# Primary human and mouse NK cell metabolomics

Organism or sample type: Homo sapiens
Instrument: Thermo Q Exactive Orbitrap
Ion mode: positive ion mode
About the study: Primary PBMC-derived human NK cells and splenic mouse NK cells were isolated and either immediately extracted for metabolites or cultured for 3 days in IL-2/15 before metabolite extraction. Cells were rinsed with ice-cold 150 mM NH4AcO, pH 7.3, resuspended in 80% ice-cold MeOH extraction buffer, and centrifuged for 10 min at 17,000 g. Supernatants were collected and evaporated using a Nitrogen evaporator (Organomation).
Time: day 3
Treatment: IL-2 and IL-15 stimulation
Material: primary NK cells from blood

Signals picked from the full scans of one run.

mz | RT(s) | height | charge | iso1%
83.086 | 1036 | 3.6e3 | - | -
145.049 | 1036 | 3.6e3 | - | -
235.080 | 1039 | 4.2e4 | - | -
162.929 | 1039 | 2.9e4 | - | -
206.943 | 1039 | 6.5e3 | - | -
242.914 | 1039 | 6.5e3 | - | -
262.912 | 1039 | 4.8e3 | - | -
316.904 | 1039 | 4.1e3 | - | -
136.950 | 1043 | 1.9e4 | - | -
174.038 | 1043 | 8.0e3 | - | -
112.076 | 1043 | 7.2e3 | - | -
222.920 | 1043 | 4.6e3 | - | -
134.081 | 1043 | 3.1e3 | - | -
120.972 | 1046 | 2.6e4 | - | -
228.933 | 1046 | 6.9e3 | - | -
218.955 | 1046 | 4.6e3 | - | -
143.070 | 1046 | 3.6e3 | - | -
244.934 | 1049 | 1.1e4 | - | -
212.062 | 1049 | 4.9e3 | - | -
420.318 | 1049 | 4.8e3 | - | -
601.285 | 1049 | 4.7e3 | - | -
234.064 | 1049 | 4.5e3 | - | -
155.081 | 1049 | 3.9e3 | - | -
380.020 | 1049 | 3.9e3 | - | -
212.078 | 1053 | 9.4e3 | - | -
100.112 | 1053 | 3.8e3 | - | -
116.107 | 1053 | 3.8e3 | - | -
166.975 | 1056 | 1.9e4 | - | -
147.076 | 1056 | 1.1e4 | - | -
120.066 | 1056 | 8.3e3 | - | -
203.223 | 1056 | 7.8e3 | - | -
284.920 | 1056 | 5.1e3 | - | -
135.076 | 1056 | 4.4e3 | - | -
199.144 | 1056 | 4.2e3 | - | -
88.076 | 1060 | 8.1e4 | - | -
126.055 | 1060 | 9.5e3 | - | -
180.087 | 1060 | 8.1e3 | - | -
163.079 | 1060 | 5.8e3 | - | -
128.082 | 1060 | 5.7e3 | - | -
302.868 | 1060 | 4.0e3 | - | -
165.070 | 1060 | 3.6e3 | - | -
144.993 | 1063 | 8.8e3 | - | -
284.927 | 1063 | 6.9e3 | - | -
81.018 | 1063 | 5.9e3 | - | -
320.902 | 1063 | 3.3e3 | - | -
195.974 | 1063 | 3.0e3 | - | -
236.081 | 1066 | 4.5e3 | - | -
171.101 | 1066 | 4.3e3 | - | -
400.856 | 1066 | 4.3e3 | - | -
158.096 | 1066 | 3.5e3 | - | -
92.071 | 1066 | 3.4e3 | - | -
238.179 | 1066 | 3.4e3 | - | -
228.232 | 1066 | 3.3e3 | - | -
322.878 | 1070 | 7.1e3 | - | -
230.916 | 1070 | 4.9e3 | - | -
406.188 | 1070 | 4.2e3 | - | -
122.970 | 1070 | 3.9e3 | - | -
194.098 | 1070 | 3.8e3 | - | -
175.148 | 1070 | 3.7e3 | - | -
290.268 | 1070 | 3.5e3 | - | -
316.187 | 1073 | 1.1e4 | - | -
220.132 | 1073 | 8.9e3 | - | -
156.980 | 1073 | 3.9e3 | - | -
185.117 | 1073 | 3.8e3 | - | -
156.110 | 1073 | 3.7e3 | - | -
105.074 | 1073 | 3.5e3 | - | -
246.133 | 1073 | 3.4e3 | - | -
156.138 | 1073 | 3.2e3 | - | -
143.039 | 1077 | 7.3e4 | - | -
445.163 | 1077 | 1.2e4 | - | -
212.114 | 1077 | 8.0e3 | - | -
366.868 | 1077 | 5.2e3 | - | -
244.190 | 1077 | 4.6e3 | - | -
354.210 | 1077 | 3.7e3 | - | -
136.105 | 1077 | 3.5e3 | - | -
198.079 | 1077 | 3.4e3 | - | -
169.133 | 1077 | 3.3e3 | - | -
188.092 | 1077 | 3.0e3 | - | -
236.072 | 1080 | 2.8e4 | - | -
224.881 | 1080 | 5.9e3 | - | -
231.134 | 1080 | 3.9e3 | - | -
137.025 | 1080 | 3.8e3 | - | -
154.122 | 1080 | 3.1e3 | - | -
240.930 | 1084 | 9.5e3 | - | -
110.105 | 1084 | 4.3e3 | - | -
158.117 | 1084 | 3.7e3 | - | -
144.138 | 1084 | 3.3e3 | - | -
235.075 | 1084 | 3.3e3 | - | -
182.117 | 1084 | 3.2e3 | - | -
148.097 | 1084 | 3.1e3 | - | -
102.013 | 1087 | 4.1e4 | - | -
344.886 | 1087 | 4.2e3 | - | -
138.091 | 1087 | 4.1e3 | - | -
105.070 | 1087 | 4.0e3 | - | -
445.119 | 1090 | 4.4e3 | - | -
212.117 | 1090 | 4.1e3 | - | -
380.020 | 1090 | 3.6e3 | - | -
195.974 | 1094 | 3.6e3 | - | -
150.091 | 1094 | 2.8e3 | - | -
184.889 | 1097 | 8.6e3 | - | -
